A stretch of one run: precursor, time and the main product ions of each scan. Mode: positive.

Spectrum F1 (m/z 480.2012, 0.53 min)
[120.0810, 999],[166.0865, 926],[149.0596, 122],[121.0849, 91],[167.0887, 82],[131.0491, 53]

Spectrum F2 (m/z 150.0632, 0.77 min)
[105.0348, 999],[95.0501, 286],[77.0406, 227],[106.0385, 106],[110.0608, 52]

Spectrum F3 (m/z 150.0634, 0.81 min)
[105.0359, 999],[95.0492, 315],[77.0401, 262],[106.0508, 49],[150.0600, 44],[96.0538, 31]

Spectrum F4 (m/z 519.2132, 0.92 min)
[188.0706, 999],[205.0968, 208],[146.0607, 135],[189.0728, 125],[337.1055, 86],[159.0933, 51],[206.1010, 39]

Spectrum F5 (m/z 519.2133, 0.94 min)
[188.0704, 999],[205.0974, 247],[146.0611, 150],[189.0743, 136],[337.1028, 51],[159.0932, 43],[144.0814, 31]

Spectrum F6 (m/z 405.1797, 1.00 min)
[217.0750, 999],[245.0702, 758],[199.0642, 459],[263.0802, 388],[235.0850, 352],[188.0703, 208],[246.0731, 92],[227.0597, 87],[181.0540, 87],[218.0779, 80],[146.0597, 72],[205.0968, 59],[341.1639, 54],[200.0676, 42],[143.1059, 34],[264.0852, 33]

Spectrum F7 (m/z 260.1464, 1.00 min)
[171.0862, 999],[180.0902, 526],[217.0755, 514],[199.0647, 266],[118.0470, 206],[127.0524, 155],[144.0622, 141],[125.0956, 104],[162.0814, 103],[235.0862, 90],[143.1074, 71],[181.0526, 67],[191.0620, 65],[107.0853, 53],[151.0711, 50],[127.0059, 47],[177.0429, 45],[71.0518, 38],[105.0345, 35],[163.0277, 31],[153.0711, 30],[160.9895, 30],[200.0708, 30]

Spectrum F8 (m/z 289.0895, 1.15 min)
[289.0891, 999],[231.0838, 240],[126.0544, 94],[123.0450, 72],[225.0404, 59],[232.0910, 44],[105.0324, 35],[181.0828, 31],[136.0725, 26],[95.0498, 26],[129.0532, 25],[215.0213, 24],[147.0527, 24]

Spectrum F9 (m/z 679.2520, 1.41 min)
[365.1367, 999],[337.1061, 475],[366.1401, 233],[338.1076, 105]

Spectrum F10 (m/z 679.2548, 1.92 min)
[365.1375, 999],[337.1061, 585],[366.1402, 263],[338.1103, 84]

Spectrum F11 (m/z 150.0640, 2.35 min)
[105.0365, 999],[95.0504, 364],[77.0413, 227],[106.0448, 73],[123.0826, 35]

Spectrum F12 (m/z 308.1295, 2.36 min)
[215.0718, 999],[308.1294, 348],[216.0746, 109],[197.0598, 90],[94.0667, 45],[187.0742, 45],[173.0591, 42],[217.0725, 37],[159.0772, 35],[131.0865, 32],[169.0648, 30]

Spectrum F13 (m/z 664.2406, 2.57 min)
[350.1204, 999],[106.0668, 921],[192.0496, 643],[160.0444, 487],[174.0568, 466],[351.1245, 198],[211.0732, 108],[333.0935, 104],[107.0698, 83],[305.0987, 78],[193.0554, 78],[164.0545, 75],[352.1205, 62],[191.0838, 56],[175.0602, 51],[114.0016, 42],[161.0477, 41],[218.0288, 30]

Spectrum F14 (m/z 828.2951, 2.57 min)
[350.1205, 999],[106.0668, 471],[192.0495, 328],[160.0444, 297],[174.0567, 277],[351.1229, 202],[352.1213, 71],[333.0941, 70],[211.0744, 55],[305.0992, 47],[193.0546, 45],[191.0821, 42],[175.0597, 38],[185.0831, 37],[107.0701, 31]

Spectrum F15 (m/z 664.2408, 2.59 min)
[350.1205, 999],[106.0667, 976],[192.0498, 584],[174.0575, 549],[160.0446, 489],[351.1240, 195],[211.0738, 138],[333.0945, 86],[107.0701, 83],[193.0541, 80],[305.0985, 76],[164.0538, 73],[175.0603, 67],[191.0840, 65],[114.0021, 57],[352.1221, 45],[161.0483, 38],[218.0301, 37]

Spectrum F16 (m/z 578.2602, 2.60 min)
[106.0668, 999],[350.1203, 840],[192.0497, 727],[160.0445, 584],[174.0567, 536],[301.0761, 291],[351.1242, 207],[211.0732, 153],[164.0551, 108],[333.0941, 105],[193.0555, 90],[305.0990, 83],[107.0710, 75],[337.1075, 74],[191.0838, 69],[175.0604, 65],[352.1191, 63],[302.0797, 54],[218.0303, 53],[161.0476, 43],[114.0032, 38],[165.0652, 38],[289.1032, 34],[153.0932, 34],[194.0460, 33],[162.0402, 32]

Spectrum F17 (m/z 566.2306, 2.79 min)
[303.0899, 999],[304.0924, 171],[151.0410, 123],[337.1086, 53],[393.2100, 42],[283.1550, 41],[305.0956, 36],[181.0523, 35]

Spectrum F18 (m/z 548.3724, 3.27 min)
[103.0411, 999],[337.1107, 451],[333.2267, 320],[495.2521, 276],[126.0235, 270],[476.2533, 257],[133.0872, 245],[147.0670, 223],[351.2387, 209],[458.2433, 182],[235.1217, 172],[89.0622, 163],[249.1153, 149],[177.1164, 144],[494.2663, 141],[131.0726, 123],[191.0954, 104],[477.2565, 97],[163.0997, 91],[145.1038, 90],[199.1511, 88],[315.2166, 87],[338.1148, 85],[393.2806, 79],[323.2409, 77],[352.2381, 76],[412.2924, 70],[209.1372, 69]

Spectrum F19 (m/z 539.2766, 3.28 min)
[539.2761, 999],[481.2703, 115],[482.2733, 32],[181.0516, 31],[537.2963, 6],[337.1112, 5]

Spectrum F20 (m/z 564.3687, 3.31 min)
[133.0881, 999],[89.0621, 561],[177.1149, 429],[547.3417, 207],[221.1418, 81],[134.0916, 78],[548.3445, 55],[564.3685, 52],[87.0466, 44],[178.1181, 42],[131.0721, 40],[175.0992, 38],[265.1697, 35]

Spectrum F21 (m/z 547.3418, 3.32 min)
[133.0883, 999],[89.0622, 786],[177.1150, 297],[87.0466, 76],[134.0922, 70],[412.2901, 53],[103.0408, 47],[131.0731, 47],[333.2257, 43],[90.0659, 41],[221.1413, 41],[458.2437, 37],[175.0994, 36],[337.1111, 35],[337.2586, 34]

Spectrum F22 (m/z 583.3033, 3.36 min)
[583.3038, 999],[267.1608, 164],[525.2978, 76],[268.1648, 26],[526.3007, 21],[337.1093, 20],[181.0525, 6]

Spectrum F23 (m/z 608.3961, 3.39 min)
[133.0885, 999],[89.0623, 508],[177.1151, 463],[591.3706, 258],[267.1610, 132],[608.3962, 97],[221.1427, 80],[592.3705, 74],[134.0915, 72],[575.2357, 57],[87.0465, 55],[131.0732, 54],[175.0992, 54],[265.1700, 49],[178.1194, 43],[309.1968, 33]

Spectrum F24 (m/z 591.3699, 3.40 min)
[133.0884, 999],[89.0622, 769],[177.1154, 362],[103.0415, 124],[87.0464, 85],[134.0919, 71],[221.1420, 62],[131.0736, 59],[175.1009, 46],[126.0254, 39],[90.0648, 36],[178.1187, 34],[591.3690, 32]

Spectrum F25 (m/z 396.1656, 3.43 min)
[160.0453, 999],[192.1052, 888],[106.0676, 859],[201.0692, 743],[333.0956, 642],[259.0764, 549],[173.0740, 424],[187.0564, 372],[247.1119, 371],[213.0693, 334],[261.0941, 299],[141.0683, 295],[299.1445, 293],[146.0622, 258],[200.0405, 236],[118.0674, 224],[114.0399, 213],[220.1011, 213],[287.0891, 146],[245.0748, 145],[334.1046, 137],[175.0896, 136],[219.0800, 135],[241.0652, 135],[217.0666, 134],[305.0995, 125],[185.0739, 118],[333.1335, 114]

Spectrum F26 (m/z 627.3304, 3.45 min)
[627.3303, 999],[624.0439, 276],[504.2489, 91],[611.2556, 77],[569.3240, 49],[625.0455, 45],[486.2396, 34],[365.1429, 33],[612.2620, 29],[542.0225, 27],[285.1346, 20],[505.2535, 20],[623.0363, 19],[567.2645, 18],[570.3313, 16],[167.0735, 13],[367.1789, 13],[625.3198, 12],[365.2005, 11],[623.9371, 10],[126.0236, 10],[366.1407, 10],[541.0161, 10],[487.2448, 9],[107.0897, 9],[133.1054, 8]

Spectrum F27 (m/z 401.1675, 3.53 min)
[211.0975, 999],[167.0728, 219],[217.0894, 212],[315.0925, 150],[212.1012, 141],[383.1716, 140],[247.1040, 113],[249.0955, 105],[229.0973, 88],[330.1169, 81],[263.0844, 74],[245.0737, 64],[399.1941, 61],[187.0755, 57],[337.1658, 56],[107.0512, 54],[291.1065, 53],[163.0758, 47],[368.1349, 46],[343.1186, 45],[271.1010, 42],[205.0882, 40],[355.1793, 40],[264.0886, 40],[293.0887, 39],[147.0831, 37],[307.1047, 36],[231.0890, 36]

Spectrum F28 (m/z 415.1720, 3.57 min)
[263.0837, 999],[245.0741, 743],[227.0621, 291],[173.0624, 234],[159.1216, 150],[121.1049, 132],[149.0970, 115],[314.2553, 109],[135.1190, 108],[299.2399, 107],[133.1040, 106],[415.1729, 103],[264.0923, 97],[111.0817, 95],[131.0867, 87],[167.0750, 86],[165.0947, 85],[246.0741, 84],[281.0939, 79],[125.0990, 78],[413.2187, 78],[123.0822, 76],[217.0909, 76],[189.0482, 74],[145.1030, 73],[147.1207, 73],[107.0882, 72],[205.0905, 70]

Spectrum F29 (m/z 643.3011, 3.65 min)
[211.0789, 999],[311.1326, 775],[253.0904, 392],[293.1230, 208],[279.1425, 178],[312.1364, 157],[269.1203, 150],[212.0828, 144],[251.1100, 116],[225.0937, 114],[275.1104, 91],[329.1448, 81],[297.1528, 76],[254.0929, 63],[261.1322, 53],[237.0941, 47],[267.1060, 46],[294.1267, 39],[280.1459, 31]

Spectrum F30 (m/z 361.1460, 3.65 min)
[273.1277, 999],[255.1164, 404],[301.1218, 370],[283.1129, 313],[163.0781, 285],[200.0975, 249],[227.1211, 242],[213.1048, 164],[199.1262, 164],[105.0364, 147],[274.1295, 143],[361.1456, 102],[241.1045, 90],[137.0641, 76],[228.0911, 74],[271.1129, 72],[214.1127, 64],[163.1157, 60],[333.1500, 59],[302.1233, 55],[284.1156, 52],[133.1046, 52],[242.1060, 51],[359.2046, 51],[167.0578, 50],[256.1198, 49],[159.1199, 48],[149.0965, 48]

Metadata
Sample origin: Homo sapiens
Acquired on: maXis
Preparation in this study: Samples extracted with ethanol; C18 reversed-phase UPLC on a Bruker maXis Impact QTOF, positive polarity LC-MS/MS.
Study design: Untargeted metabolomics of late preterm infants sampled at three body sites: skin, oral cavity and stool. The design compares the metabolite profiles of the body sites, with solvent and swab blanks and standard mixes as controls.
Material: feces
Method: C18 RP-UPLC maXis Impact positive mode
Clinical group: healthy late preterm infant
Tags: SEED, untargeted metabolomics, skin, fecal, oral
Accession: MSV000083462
